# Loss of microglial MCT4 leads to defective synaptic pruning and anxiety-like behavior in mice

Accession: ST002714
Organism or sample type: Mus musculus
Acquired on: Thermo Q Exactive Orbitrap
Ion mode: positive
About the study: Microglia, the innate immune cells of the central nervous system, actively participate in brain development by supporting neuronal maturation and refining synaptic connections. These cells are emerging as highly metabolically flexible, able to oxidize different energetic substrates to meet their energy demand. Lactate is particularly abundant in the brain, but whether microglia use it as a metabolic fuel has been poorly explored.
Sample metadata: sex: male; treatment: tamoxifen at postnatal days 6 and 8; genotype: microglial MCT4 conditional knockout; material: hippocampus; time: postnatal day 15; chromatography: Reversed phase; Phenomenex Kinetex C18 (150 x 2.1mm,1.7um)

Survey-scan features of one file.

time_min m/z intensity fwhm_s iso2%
1.81 84.064 5.1e6 4 -
1.82 81.520 9.0e5 2 -
1.82 615.404 8.3e5 1 -
1.82 154.990 3.6e7 3 -
1.82 89.507 6.5e6 3 -
1.82 130.534 1.8e6 7 -
1.83 83.061 9.3e7 2 -
1.84 83.060 1.3e8 3 -
1.84 84.064 6.5e6 3 -
1.84 76.039 1.9e6 4 -
1.84 131.534 1.1e6 7 -
1.84 84.058 1.1e6 9 -
1.84 105.042 9.9e5 7 -
1.85 114.074 2.0e6 7 -
1.89 83.060 9.9e7 1 -
1.89 130.534 9.7e5 5 -
1.91 183.078 3.9e6 1 -
1.91 98.984 8.3e5 1 -
1.91 110.522 1.6e6 2 -
1.91 76.039 1.1e6 3 -
1.92 83.060 8.8e7 1 -
1.92 372.311 1.3e6 2 2
1.95 83.060 7.5e7 3 -
1.95 110.020 8.8e6 2 -
1.95 760.586 3.5e6 5 11
1.95 782.570 2.1e6 5 17
1.95 732.554 1.4e6 5 -
2.00 83.060 1.8e7 3 -
2.18 83.060 2.2e6 7 -
2.33 83.060 2.2e6 6 -
2.38 83.060 2.2e6 6 -
2.46 83.060 2.2e6 5 -
2.53 83.060 2.5e6 5 -
2.62 83.060 2.8e6 10 -
2.66 760.586 8.2e5 18 12
2.67 144.982 7.9e5 3 -
2.82 282.279 6.2e6 2 2
2.86 83.060 2.6e6 4 -
3.05 83.060 2.4e6 5 -
3.06 144.982 1.1e6 4 -
